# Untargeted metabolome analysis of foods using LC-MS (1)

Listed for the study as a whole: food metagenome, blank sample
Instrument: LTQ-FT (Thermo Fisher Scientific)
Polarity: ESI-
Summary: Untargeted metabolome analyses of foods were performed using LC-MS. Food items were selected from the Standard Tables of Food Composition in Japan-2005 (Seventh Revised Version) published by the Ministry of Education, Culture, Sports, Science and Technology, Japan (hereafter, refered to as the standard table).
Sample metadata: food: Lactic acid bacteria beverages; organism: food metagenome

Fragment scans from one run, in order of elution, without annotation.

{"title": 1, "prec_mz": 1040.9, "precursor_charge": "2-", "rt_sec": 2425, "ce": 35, "peakList": [[879.0,12],[879.6,9],[886.5,5],[927.2,6],[936.2,6],[942.2,27],[951.2,100],[976.7,4]]}

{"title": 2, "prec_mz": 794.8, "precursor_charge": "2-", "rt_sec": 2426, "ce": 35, "peakList": [[616.8,5],[617.5,6],[625.9,22],[626.5,9],[634.7,17],[678.1,10],[687.3,7],[690.6,10],[691.5,6],[701.3,5],[706.6,20],[707.5,4],[712.6,14],[715.6,14],[721.8,39],[730.7,86],[731.5,18],[759.4,20],[760.4,6],[765.2,7],[771.1,59],[772.1,11],[777.2,22],[778.1,8],[780.2,100],[781.0,22],[786.1,50],[787.1,7],[830.4,20],[831.4,8],[1095.6,5],[1234.5,8],[1235.5,8],[1357.6,4]]}

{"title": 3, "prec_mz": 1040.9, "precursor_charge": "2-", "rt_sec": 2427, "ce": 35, "peakList": [[879.0,13],[879.6,5],[886.7,7],[900.2,6],[921.1,4],[936.2,7],[942.0,16],[942.6,12],[951.2,100]]}

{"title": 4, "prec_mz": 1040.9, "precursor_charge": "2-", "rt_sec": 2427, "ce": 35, "peakList": [[879.0,19],[886.6,9],[900.0,7],[921.0,7],[935.9,10],[942.0,29],[951.0,100]]}

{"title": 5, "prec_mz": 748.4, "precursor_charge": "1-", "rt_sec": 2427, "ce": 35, "peakList": [[238.2,4],[290.1,11],[291.2,9],[306.2,7],[307.3,5],[325.1,5],[326.3,16],[327.3,17],[437.3,48],[438.3,62],[439.3,15],[455.3,6],[456.4,14],[534.4,4],[572.5,10],[615.4,23],[616.3,100],[617.4,28],[685.5,5],[729.4,9],[730.5,12]]}

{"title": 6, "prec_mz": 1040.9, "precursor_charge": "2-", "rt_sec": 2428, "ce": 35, "peakList": [[879.3,15],[886.8,6],[900.5,4],[921.4,6],[936.3,6],[942.3,18],[943.0,7],[951.4,100]]}

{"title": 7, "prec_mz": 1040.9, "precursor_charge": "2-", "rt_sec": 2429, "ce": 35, "peakList": [[879.2,19],[886.4,5],[921.3,6],[927.3,4],[933.4,5],[942.2,27],[951.2,100],[976.7,4]]}

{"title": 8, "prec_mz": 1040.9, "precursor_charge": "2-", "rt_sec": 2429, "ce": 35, "peakList": [[879.0,17],[886.4,8],[900.0,7],[921.0,4],[927.0,5],[933.1,5],[936.0,7],[942.0,27],[951.0,100],[976.6,5]]}

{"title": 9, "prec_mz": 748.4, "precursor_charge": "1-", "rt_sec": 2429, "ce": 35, "peakList": [[238.2,7],[290.2,13],[291.2,9],[306.2,5],[307.2,7],[324.2,7],[325.3,7],[326.3,21],[327.3,17],[437.3,51],[438.3,70],[439.4,18],[455.3,10],[456.4,16],[572.4,14],[615.6,28],[616.4,100],[617.4,43],[729.5,11],[730.5,9]]}

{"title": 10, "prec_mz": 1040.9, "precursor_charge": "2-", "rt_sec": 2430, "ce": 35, "peakList": [[879.0,6],[879.6,17],[886.8,9],[900.3,8],[921.7,5],[927.6,4],[936.5,12],[942.4,28],[943.0,7],[951.0,42],[951.6,100]]}

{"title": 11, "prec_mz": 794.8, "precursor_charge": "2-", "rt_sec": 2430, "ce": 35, "peakList": [[617.8,9],[626.2,29],[627.1,7],[634.7,11],[678.5,15],[679.4,4],[687.5,5],[691.1,11],[692.1,4],[707.2,23],[713.1,10],[715.9,13],[716.7,5],[722.2,20],[731.1,100],[732.0,11],[756.4,6],[759.4,7],[760.4,9],[762.5,5],[771.6,51],[772.6,9],[777.7,21],[778.5,10],[780.4,79],[781.1,45],[782.0,5],[786.6,62],[787.6,6],[830.4,12],[831.4,19],[832.5,5],[1234.6,5],[1235.5,10],[1236.6,5],[1357.6,6]]}

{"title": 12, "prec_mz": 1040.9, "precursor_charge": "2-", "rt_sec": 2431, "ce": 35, "peakList": [[878.9,19],[886.4,7],[900.0,7],[921.0,5],[936.1,9],[942.0,25],[951.0,100],[1995.0,16]]}

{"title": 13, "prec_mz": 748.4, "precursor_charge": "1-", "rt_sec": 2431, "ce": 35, "peakList": [[238.2,8],[239.2,7],[290.1,17],[291.2,16],[292.3,4],[306.2,6],[307.2,8],[324.3,7],[325.4,5],[326.3,17],[327.3,20],[328.3,5],[437.3,47],[438.3,69],[439.4,34],[455.3,8],[456.4,16],[457.4,6],[572.5,11],[573.5,8],[615.5,27],[616.4,100],[617.4,86],[676.6,5],[686.5,6],[729.5,8],[730.4,12],[731.5,8]]}

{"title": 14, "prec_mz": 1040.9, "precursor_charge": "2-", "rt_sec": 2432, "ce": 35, "peakList": [[878.9,7],[879.7,13],[887.3,5],[900.3,6],[927.3,4],[936.2,7],[942.4,25],[943.1,5],[951.4,100],[952.0,22]]}

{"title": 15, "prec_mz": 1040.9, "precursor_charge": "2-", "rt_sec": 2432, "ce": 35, "peakList": [[795.2,4],[844.1,7],[879.6,35],[880.5,4],[886.9,8],[887.6,9],[900.6,12],[921.7,7],[928.0,7],[936.7,12],[942.5,27],[943.1,27],[951.5,100],[952.1,94],[1026.9,5]]}

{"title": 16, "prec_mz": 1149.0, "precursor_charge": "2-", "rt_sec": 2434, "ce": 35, "peakList": [[745.7,10],[792.6,10],[968.7,38],[987.8,100],[995.0,45],[1001.1,13],[1010.7,17],[1048.3,20],[1080.6,58],[1082.4,21],[1088.6,19],[1099.6,14],[1100.2,78],[1104.1,7],[1105.7,15],[1106.9,9],[1108.2,32],[1114.0,16],[1125.2,34],[1128.1,20],[1131.4,84],[1829.6,11],[1892.0,8],[1913.6,9],[1970.0,7],[1990.2,17],[1992.1,7],[1997.5,63]]}

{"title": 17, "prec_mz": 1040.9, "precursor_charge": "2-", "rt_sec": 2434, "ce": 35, "peakList": [[878.3,5],[879.4,21],[880.1,11],[886.9,7],[887.6,6],[900.7,14],[921.4,6],[922.0,5],[927.7,9],[933.7,7],[936.8,12],[942.7,48],[943.6,7],[951.5,100],[952.1,99],[1026.9,4],[1991.0,46]]}

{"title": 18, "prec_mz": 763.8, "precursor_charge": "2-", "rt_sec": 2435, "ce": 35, "peakList": [[602.0,9],[621.0,4],[621.9,8],[622.9,7],[642.9,13],[643.9,15],[651.9,28],[652.5,4],[658.8,6],[665.0,22],[673.9,100],[741.9,9],[1204.6,8]]}

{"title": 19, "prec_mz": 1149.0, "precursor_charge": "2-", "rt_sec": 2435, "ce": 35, "peakList": [[636.3,17],[642.4,15],[701.4,11],[987.7,73],[999.8,14],[1014.2,13],[1037.1,26],[1058.4,32],[1059.5,26],[1068.7,39],[1088.5,22],[1090.6,12],[1095.5,29],[1097.5,14],[1100.2,19],[1101.8,9],[1116.5,31],[1118.3,11],[1127.6,7],[1131.4,51],[1132.1,95],[1132.7,12],[1134.8,50],[1739.3,15],[1778.3,8],[1821.5,7],[1829.6,10],[1879.5,12],[1944.8,35],[1947.0,16],[1949.3,9],[1984.8,30],[1989.0,15],[1989.8,16],[1996.6,100],[1998.4,42]]}

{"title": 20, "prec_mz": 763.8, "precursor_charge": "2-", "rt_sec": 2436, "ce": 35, "peakList": [[601.8,6],[620.9,6],[621.9,11],[623.0,5],[629.9,5],[643.0,10],[643.9,13],[651.9,21],[658.9,5],[665.0,19],[674.0,100],[741.9,5],[1204.5,7]]}

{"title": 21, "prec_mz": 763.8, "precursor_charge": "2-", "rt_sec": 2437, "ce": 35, "peakList": [[601.9,6],[622.1,12],[623.2,5],[643.1,13],[644.1,14],[652.1,31],[659.2,8],[665.1,19],[674.0,100],[742.1,7],[748.9,4]]}

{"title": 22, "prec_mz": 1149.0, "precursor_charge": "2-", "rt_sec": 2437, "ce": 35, "peakList": [[391.6,13],[420.4,11],[650.1,9],[890.2,10],[978.5,10],[987.8,30],[996.8,48],[1006.4,48],[1025.1,58],[1033.5,18],[1035.4,10],[1037.6,83],[1050.7,17],[1056.8,20],[1067.9,100],[1070.7,17],[1074.4,10],[1095.7,29],[1108.4,24],[1116.7,21],[1127.8,54],[1131.4,71],[1556.7,21],[1804.6,12],[1892.6,27],[1902.4,21],[1924.4,14],[1956.8,14],[1967.6,21],[1975.3,32],[1977.2,15],[1978.5,23],[1983.0,23],[1985.0,92],[1988.4,28],[1996.4,16]]}

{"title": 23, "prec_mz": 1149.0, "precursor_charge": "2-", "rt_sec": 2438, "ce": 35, "peakList": [[800.1,7],[875.6,19],[945.9,4],[1049.5,11],[1050.6,6],[1067.6,4],[1095.7,6],[1100.5,15],[1104.6,5],[1106.7,5],[1113.2,14],[1118.3,4],[1130.8,5],[1925.4,6],[1969.5,100],[1974.0,9],[1995.4,8]]}

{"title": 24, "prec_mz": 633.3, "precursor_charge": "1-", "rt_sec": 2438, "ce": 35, "peakList": [[532.4,6],[589.4,100]]}

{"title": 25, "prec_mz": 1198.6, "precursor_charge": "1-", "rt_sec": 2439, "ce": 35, "peakList": [[786.5,5],[830.5,23],[870.5,5],[872.4,6],[874.4,26],[912.6,13],[914.5,21],[916.4,8],[930.6,13],[956.5,22],[958.4,17],[974.4,83],[1000.4,18],[1018.5,100],[1154.5,52]]}

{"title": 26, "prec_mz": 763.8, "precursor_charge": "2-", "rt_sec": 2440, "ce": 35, "peakList": [[579.8,6],[599.9,5],[601.9,6],[621.0,6],[622.0,13],[622.9,5],[628.0,4],[630.0,7],[642.9,20],[644.0,18],[651.9,33],[652.5,8],[658.9,6],[665.0,25],[673.9,100],[674.5,14],[742.0,9],[748.9,6],[1204.5,8]]}

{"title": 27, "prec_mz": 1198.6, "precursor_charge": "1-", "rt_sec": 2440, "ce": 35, "peakList": [[786.5,8],[830.4,24],[831.5,8],[870.6,5],[872.6,6],[874.4,33],[875.5,8],[912.5,10],[913.5,6],[914.4,17],[915.5,5],[916.4,8],[930.5,10],[931.5,6],[956.5,21],[957.6,9],[958.5,15],[974.5,66],[975.6,27],[1000.5,17],[1001.5,6],[1018.4,100],[1019.5,38],[1154.5,51],[1155.5,20]]}

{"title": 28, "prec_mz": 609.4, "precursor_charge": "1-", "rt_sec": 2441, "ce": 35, "peakList": [[222.1,18],[240.2,27],[385.3,6],[549.4,40],[565.6,8],[567.5,100],[568.5,5],[592.6,18]]}

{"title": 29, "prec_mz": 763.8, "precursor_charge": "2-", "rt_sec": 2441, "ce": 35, "peakList": [[601.9,6],[621.2,8],[622.1,8],[623.0,4],[629.8,5],[643.1,18],[644.0,18],[652.1,35],[659.0,7],[665.1,23],[674.1,100],[742.1,11],[749.1,5],[1204.5,5]]}

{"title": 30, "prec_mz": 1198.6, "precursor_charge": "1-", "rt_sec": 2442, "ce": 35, "peakList": [[786.5,9],[830.6,27],[870.6,8],[872.5,6],[874.4,28],[912.5,12],[914.4,19],[916.4,7],[930.5,13],[956.6,26],[958.6,18],[974.5,84],[1000.6,18],[1018.5,100],[1110.6,5],[1154.6,55]]}

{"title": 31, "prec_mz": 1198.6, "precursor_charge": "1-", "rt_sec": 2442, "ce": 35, "peakList": [[786.5,7],[830.5,22],[831.6,5],[870.5,5],[872.5,6],[874.4,30],[875.4,7],[912.5,8],[913.7,5],[914.5,15],[916.4,6],[930.5,11],[956.5,20],[957.7,8],[958.5,15],[959.5,4],[974.5,67],[975.6,19],[1000.4,15],[1001.5,5],[1018.4,100],[1019.4,26],[1154.5,48],[1155.6,16]]}

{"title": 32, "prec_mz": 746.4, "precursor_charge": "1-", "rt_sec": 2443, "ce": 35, "peakList": [[238.1,6],[290.2,12],[306.2,13],[324.3,6],[326.2,21],[437.3,86],[455.3,14],[571.6,10],[615.4,100],[630.3,5],[631.4,4],[702.5,5],[728.4,9],[729.5,9]]}

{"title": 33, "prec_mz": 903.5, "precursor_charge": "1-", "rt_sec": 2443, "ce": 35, "peakList": [[546.5,5],[564.4,6],[626.4,8],[643.4,17],[660.5,6],[696.6,4],[771.5,100],[789.5,5],[861.6,6],[867.5,4],[868.5,7],[885.4,31],[886.6,27]]}

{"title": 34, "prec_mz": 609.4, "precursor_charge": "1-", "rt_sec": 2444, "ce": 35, "peakList": [[222.2,22],[240.1,24],[339.2,4],[385.3,5],[549.4,44],[565.6,10],[567.4,100],[568.5,5],[592.4,20]]}

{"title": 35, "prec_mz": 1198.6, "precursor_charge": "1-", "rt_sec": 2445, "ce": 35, "peakList": [[786.5,10],[830.5,25],[870.5,7],[872.6,10],[874.5,28],[912.5,11],[914.5,21],[916.5,10],[930.6,13],[956.5,24],[958.6,17],[974.5,77],[1000.4,17],[1018.4,100],[1154.5,49]]}

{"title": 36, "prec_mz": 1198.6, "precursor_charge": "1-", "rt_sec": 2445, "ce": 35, "peakList": [[786.5,7],[830.4,21],[831.5,5],[870.5,5],[872.5,6],[874.4,28],[875.5,8],[912.5,9],[914.5,14],[915.6,7],[916.5,6],[930.4,8],[956.5,18],[957.5,6],[958.5,15],[959.5,4],[974.5,63],[975.5,22],[1000.5,15],[1018.5,100],[1019.5,23],[1154.5,49],[1155.5,16]]}

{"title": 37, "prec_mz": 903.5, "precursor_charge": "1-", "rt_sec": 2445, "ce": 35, "peakList": [[436.4,4],[546.4,6],[564.3,4],[626.5,8],[643.5,17],[660.5,6],[771.5,100],[789.6,7],[861.6,6],[868.5,6],[869.5,4],[885.5,28],[886.5,30]]}

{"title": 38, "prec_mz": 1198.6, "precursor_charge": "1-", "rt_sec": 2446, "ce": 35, "peakList": [[787.6,6],[830.6,8],[831.5,17],[832.6,4],[871.5,4],[873.5,8],[874.6,11],[875.4,29],[876.4,5],[913.5,10],[914.5,5],[915.5,15],[916.5,4],[917.5,7],[931.5,10],[932.6,4],[956.6,5],[957.5,19],[958.5,8],[959.5,16],[974.6,13],[975.5,66],[976.5,15],[1001.5,19],[1018.7,20],[1019.5,100],[1020.5,19],[1111.5,4],[1155.4,59],[1156.5,13]]}

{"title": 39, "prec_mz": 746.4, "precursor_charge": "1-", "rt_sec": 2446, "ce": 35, "peakList": [[290.2,11],[306.2,7],[326.4,22],[437.3,82],[455.4,12],[571.5,13],[615.4,100],[630.2,11],[631.4,9],[684.4,6],[702.5,8],[728.6,6],[729.5,6]]}

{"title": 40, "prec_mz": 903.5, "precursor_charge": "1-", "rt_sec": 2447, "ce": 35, "peakList": [[546.5,4],[564.4,5],[626.6,8],[643.4,16],[660.6,5],[696.4,5],[738.4,5],[771.5,100],[789.6,8],[861.6,7],[867.6,5],[868.5,5],[885.4,29],[886.5,31]]}
